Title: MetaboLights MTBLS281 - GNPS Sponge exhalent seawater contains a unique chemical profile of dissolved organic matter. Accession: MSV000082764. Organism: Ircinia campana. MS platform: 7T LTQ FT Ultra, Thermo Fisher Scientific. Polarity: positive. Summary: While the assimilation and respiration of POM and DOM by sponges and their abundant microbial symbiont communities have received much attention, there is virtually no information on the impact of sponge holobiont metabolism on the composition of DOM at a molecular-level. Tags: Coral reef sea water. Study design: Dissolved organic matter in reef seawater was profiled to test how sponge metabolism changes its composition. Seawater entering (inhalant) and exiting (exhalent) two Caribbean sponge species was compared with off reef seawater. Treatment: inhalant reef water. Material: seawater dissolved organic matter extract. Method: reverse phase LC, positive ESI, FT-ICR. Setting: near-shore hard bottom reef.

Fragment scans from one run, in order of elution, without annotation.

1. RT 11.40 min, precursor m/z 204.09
   peak_mz         RA
  125.9671         39
  138.0818          6
  144.0556          3
  158.1191          4
  162.0779          7
  168.0576         25
  171.9808          4
  176.1446         14
  183.1172          3
  185.9791        100
  187.0054          4

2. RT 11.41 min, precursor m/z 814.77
   peak_mz         RA
  562.5408          5
  638.7216          8
  653.2526          9
  661.2086          8
  702.3533          5
  726.4044          5
  727.4877          6
  732.0634          7
  734.1675         11
  744.0760          6
  750.2669          8
  752.1813         18
  760.3065          7
  765.4797         12
  769.2512         10
  770.1535         21
  773.2934          8
  775.2280          8
  778.3014         19
  778.8539         13
  779.7717         14
  782.1589         10
  785.9117          6
  796.2310        100
  797.1517         15
  797.9338          8
  805.7274         11
  806.4901          8

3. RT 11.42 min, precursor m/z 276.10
   peak_mz         RA
  151.1018          3
  159.1050          2
  168.0986          3
  171.1857          2
  172.9507          3
  174.0809          2
  196.9526          2
  202.1806          2
  204.2332          3
  206.0942          3
  214.2648          2
  217.0993          7
  218.2438          5
  220.1877          4
  229.2311          2
  230.0913         23
  231.0842          4
  232.0264         10
  234.1374          7
  240.0612          2
  241.0180          3
  244.2344          2
  247.0517          4
  248.1544          7
  257.1808          4
  258.1212        100
  259.0557         26

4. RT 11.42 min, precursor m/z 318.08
   peak_mz         RA
  151.9052         28
  166.9627        100
  178.9991         20
  230.2443          2
  272.0681          7
  274.2398          3
  282.1075          3
  290.2054          3
  300.0827         29
  301.1351          6

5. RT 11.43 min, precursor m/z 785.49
   peak_mz         RA
  243.1883          4
  442.1988          4
  504.1535          4
  517.5706          6
  587.1520         10
  592.2682          5
  593.3289          5
  598.4136          4
  653.4377          9
  657.5709          9
  664.4232          4
  677.3945          9
  680.3672          6
  702.8755          6
  703.6058          7
  704.5562          6
  705.2385          6
  707.4481          5
  724.2225          9
  725.4634          6
  730.2338          6
  731.6925         10
  739.3879          5
  741.3159         12
  749.2447         24
  763.7251          6
  767.0683         83
  768.2818        100

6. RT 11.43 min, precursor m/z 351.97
   peak_mz         RA
  143.0722          3
  245.0824          3
  265.2444          3
  280.2231          3
  287.1226          4
  288.1679          3
  289.2716          9
  290.1128          5
  292.0502          8
  292.8382        100
  293.8368          5
  298.2260          4
  305.0641         11
  306.1326         17
  307.0811         15
  308.2083         14
  309.0728          6
  315.1816         12
  316.1390         16
  316.9399          3
  319.0236          3
  320.2664          3
  323.2596          5
  324.2802          6
  333.1572         69
  334.1324         84
  335.1149         21
  343.3526          4

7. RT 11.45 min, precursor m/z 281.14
   peak_mz         RA
  135.1179          2
  161.1868          3
  189.0184          3
  193.0839          4
  207.0753          2
  216.8892          3
  219.1443          5
  221.0896          4
  222.0540          3
  223.0965          3
  234.1993          3
  235.0779         13
  236.0579         10
  237.0099          4
  238.1484          3
  238.9142          6
  245.0661         21
  249.0099          5
  251.0261          2
  252.9944          8
  262.1499          5
  263.0127        100
  264.0265          4

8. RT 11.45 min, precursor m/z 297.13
   peak_mz         RA
  170.9156          2
  192.8813          3
  198.0625          2
  204.8669          2
  217.0232          3
  221.1325          3
  223.1209          4
  237.2297          4
  238.0856          2
  239.1199          2
  250.1204          3
  251.0961         15
  252.1602          6
  253.0464          3
  254.8447          3
  261.1219         13
  265.0026          2
  267.0897          6
  269.1328         10
  278.1782         11
  278.9928        100
  280.0390         11

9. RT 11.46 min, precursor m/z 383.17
   peak_mz         RA
  166.1152          3
  217.0609          2
  256.8924          2
  283.2660          2
  299.0533          3
  306.8864          3
  313.0356          3
  319.0210         10
  320.1494          2
  323.2107          5
  337.1747          8
  338.1587          7
  339.1009         12
  341.0965          2
  347.0109         15
  348.0598          3
  353.2339          4
  354.9004          2
  365.0404        100
  366.0248         16
  374.3899          3

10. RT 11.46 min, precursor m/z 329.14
   peak_mz         RA
  242.0553          2
  247.1487          2
  251.2739          2
  255.3187          3
  264.9946          9
  267.0971          2
  269.0674          6
  272.9576          3
  283.1097         12
  284.0719          6
  285.1866          9
  286.0352          3
  286.8800          3
  293.0101         19
  294.1476          2
  297.0359          3
  299.1800          2
  301.0529          3
  310.2204          8
  311.0920        100
  311.9201          9

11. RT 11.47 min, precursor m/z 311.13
   peak_mz         RA
  205.1659          2
  225.2075          2
  229.0911          7
  247.2082          6
  249.0078          5
  251.0134          4
  265.0315         26
  266.1743          5
  267.0226          5
  275.0620         19
  279.0904          3
  283.2058          9
  293.1188        100
  294.1070          9

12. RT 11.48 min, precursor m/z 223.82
   peak_mz         RA
   91.0241          3
  105.0649          3
  109.0527          3
  135.0553          5
  137.0601          4
  140.0486          6
  150.1127          4
  151.1187          4
  163.0712         19
  163.9907         12
  164.9572         12
  166.0725         11
  167.0497          5
  176.9975         17
  178.0857         14
  179.1486          9
  180.0873         10
  180.9125          8
  182.0321          8
  182.8743          7
  190.7912          3
  192.1279          6
  194.9342         14
  195.9832          8
  205.0297        100
  206.0391         76
  207.0151         15
  207.9883          4

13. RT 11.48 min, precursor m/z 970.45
   peak_mz         RA
  432.3607         18
  543.0411         16
  724.6949         18
  742.9490         48
  755.1862         31
  763.5330         19
  783.9540         53
  841.9451         15
  862.3740         41
  874.4202         60
  889.2046         17
  890.1110         19
  907.8711         32
  916.1129         71
  920.5287         16
  925.5648         88
  926.4263         25
  934.2966         53
  938.1576         53
  941.7410         25
  947.5171         43
  951.0671         21
  951.9878        100
  953.5413          9
  960.9494         39

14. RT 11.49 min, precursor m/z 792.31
   peak_mz         RA
  373.9548          3
  474.0228          4
  502.3304          4
  509.9270          3
  595.6161          5
  621.6897          7
  641.3903          3
  646.2584          6
  651.0151          4
  661.3525          3
  674.2253          5
  704.3036          9
  709.0911          3
  710.3802          6
  712.4315          8
  728.0239          5
  731.3888          6
  738.4266          4
  739.0562          4
  746.1881          7
  747.6931          3
  748.2155          8
  756.2382          5
  757.1574         13
  764.0792          5
  774.0934        100
  775.1453          7
  792.3082          7

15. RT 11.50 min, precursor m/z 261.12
   peak_mz         RA
  215.1153          3
  216.0695          2
  218.0490          3
  218.9918         14
  229.0867        100
  233.1445          2
  243.0630         20

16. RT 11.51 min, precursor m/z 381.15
   peak_mz         RA
  265.0523          3
  267.0901          3
  274.7514          2
  283.2151          3
  291.0921          3
  299.1240          2
  305.3365          4
  317.1753          2
  317.8890          3
  318.8839          2
  320.1243          5
  321.0006          4
  327.2315          3
  335.1166         19
  336.2272          4
  337.1838          3
  345.0782         13
  346.2528          2
  349.1388          3
  353.2129          6
  362.3796          8
  363.0785        100
  363.9474         11
  372.1209          7

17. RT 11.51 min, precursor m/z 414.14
   peak_mz         RA
  145.9850          7
  185.9426          5
  193.1132          7
  226.2256          3
  255.1636          2
  268.0974         31
  286.0632          6
  329.0804          2
  334.1693          4
  339.1960          2
  350.0595          3
  351.1041          2
  352.1831         13
  353.0043          2
  354.1990          6
  360.3122          4
  367.3346          3
  368.0779          6
  369.0101          7
  370.1205          9
  371.0185          4
  378.1172          8
  379.0111         11
  382.2505          4
  386.2177          3
  395.1754          6
  396.0903        100
  396.9812         25

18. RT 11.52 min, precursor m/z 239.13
   peak_mz         RA
  112.1106          2
  125.0979          2
  133.0480          5
  134.9747          3
  139.1400          2
  152.9487         47
  155.1388          2
  164.9955          5
  166.8720          6
  175.1187          4
  177.0682          6
  178.9549         13
  181.1039          6
  193.0570         16
  197.0025         13
  198.1462          2
  202.9526          7
  206.9683          4
  211.0575         12
  221.0427        100
  222.1059          7
  224.2185          2

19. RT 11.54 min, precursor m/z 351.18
   peak_mz         RA
  223.7773          2
  245.0416          3
  263.2691          3
  271.0639          4
  279.1807          3
  287.1033          6
  289.1971          4
  291.0460          6
  291.8875          3
  292.9234          5
  297.0536          2
  304.2088          5
  305.0372         13
  306.0874          7
  307.1919         10
  308.0579          3
  314.2621          4
  315.0479         20
  319.2216          5
  320.0654          2
  321.0985          3
  323.2000          4
  332.2490         14
  333.1129        100
  334.1855         18

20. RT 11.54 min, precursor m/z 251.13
   peak_mz         RA
  175.0742          3
  179.1555          2
  181.1261          2
  187.1978          4
  191.1504          6
  192.0070          3
  192.9568          4
  195.0324          3
  204.9583         18
  206.1074          2
  206.9601          6
  208.1969          2
  209.0439          4
  215.1168          6
  223.0765          7
  233.0198        100
  233.9633          4

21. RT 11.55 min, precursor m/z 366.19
   peak_mz         RA
  243.0300          3
  264.9888          4
  268.2990          3
  269.1694          3
  276.3271          3
  278.2232          4
  280.1093          4
  285.1762          3
  292.1755          5
  303.1490          5
  304.2924          6
  306.2039         11
  307.1588          3
  320.1138         17
  321.1434         17
  322.1094         13
  323.0987          4
  324.1505          7
  330.2147         13
  331.2008          7
  334.2396          7
  336.1055          5
  337.1037          3
  338.1950          5
  347.1152          5
  348.0344        100
  348.8703         63
  357.0236          4

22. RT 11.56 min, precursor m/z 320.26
   peak_mz         RA
  106.9496          2
  112.9830          2
  118.9723          3
  135.1510          4
  215.0325          4
  219.1802          3
  238.1543          2
  242.0803          4
  245.0738          2
  246.0937          2
  248.2700          4
  257.9663          2
  260.1184          6
  261.1458          3
  274.1247         11
  275.1802          7
  276.1986         56
  278.0645          3
  284.1400          5
  287.9727          4
  289.2253          3
  292.0454          4
  292.9986          3
  302.0606        100
  303.0644         15
  320.2561         48

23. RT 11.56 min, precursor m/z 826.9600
   peak_mz         RA
  347.0754          4
  369.1531          5
  587.3704          5
  638.3707          3
  651.9361          6
  681.3103          4
  690.4007          4
  731.5632          4
  735.9872          6
  738.4299          5
  745.1379          4
  747.5344          4
  752.2162          6
  762.2241          4
  765.0345         10
  771.9480          9
  773.0330         11
  777.0883          4
  781.2308         11
  782.3115         25
  783.2667          6
  790.3318         16
  791.2510         11
  795.4606          9
  807.5818          4
  808.2525        100
  809.2451         63
  818.0397          4

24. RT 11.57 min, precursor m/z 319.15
   peak_mz         RA
  241.2335          4
  243.1498          3
  255.2643          5
  259.0679          5
  263.2184          2
  273.1225         18
  275.1412          7
  277.1248          5
  283.1805          6
  287.1764          3
  291.0981          5
  301.1442        100
  302.1330          6

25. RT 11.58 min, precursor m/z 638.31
   peak_mz         RA
  444.2332          4
  457.2863          5
  470.0789          3
  471.2898          4
  492.0993          4
  510.1934          5
  533.5148          8
  540.2834          3
  544.2391          4
  549.9914          3
  557.8387          3
  563.0806          5
  565.9351          8
  576.2532          3
  577.0439          3
  584.8821          3
  592.3991          7
  594.2300         25
  595.2520          7
  602.1346         22
  602.9700         14
  605.7861          5
  606.3472          5
  619.3976          3
  620.1712        100
  621.1107         26
  628.6926          3
  629.4673         12

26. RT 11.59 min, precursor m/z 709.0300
   peak_mz         RA
  318.2138          3
  428.2268          3
  456.4389          3
  459.2899          4
  523.4990          4
  527.1607          3
  581.2984          4
  605.3438          4
  622.4527          3
  628.1479          3
  629.3470          5
  634.8303          4
  646.3293          9
  648.9272          3
  654.2958          6
  661.3214          5
  663.1143          7
  664.2574          7
  665.4477         16
  672.2123         13
  673.1370         11
  681.6797          7
  686.7193         11
  690.2413        100
  691.1908         63
  692.2665          6
  699.7708         10
  700.5543          7

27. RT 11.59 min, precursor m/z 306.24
   peak_mz         RA
  112.0613          2
  166.1104          2
  180.1208        100
  181.1780          2
  245.9358          2
  260.2124          6
  261.0586          3
  262.1235          4
  270.1002          4
  288.0794         24
  288.9687          9

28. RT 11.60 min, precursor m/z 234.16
   peak_mz         RA
   98.0584          4
  100.0640          5
  124.0145          8
  137.9589         17
  150.1323          3
  152.1100          3
  162.0757          4
  163.9996         13
  165.0191         24
  165.9533        100
  175.0789          7
  178.0683         14
  188.1133         11
  190.0735          7
  192.0166         27
  202.0901          2
  206.0805         24
  216.0470         84
  217.0431          7
  219.0648          2

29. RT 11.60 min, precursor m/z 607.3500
   peak_mz         RA
  313.1985          3
  414.2754          4
  451.1574          4
  461.2227          6
  467.2772          4
  526.7952          4
  527.4182          6
  528.9713          4
  533.1628          3
  544.8679          3
  545.4951          4
  546.1652          4
  549.2473          3
  561.0422          4
  562.1385         10
  563.2918         18
  564.1406          6
  565.8219          4
  570.7631         16
  571.3859          4
  575.1750          5
  576.3115          3
  579.4978          3
  580.4895          6
  589.1423        100
  590.1346         62
  591.0683          4
  597.8094          6

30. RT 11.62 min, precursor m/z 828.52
   peak_mz         RA
  389.2640          4
  416.3331          3
  435.8656          3
  478.1386          6
  521.3616          4
  560.9006          3
  588.6764          4
  662.9117          5
  693.3496          4
  704.2275          3
  711.7462          4
  723.4322          3
  728.5297          4
  738.3958          4
  739.4902          3
  756.6611          3
  760.4051          3
  766.2337          5
  767.0934          3
  774.0707          4
  778.9853          3
  783.1807          3
  784.2420         22
  792.4129         12
  793.1563          4
  796.4546          7
  810.2107        100
  811.2134        100
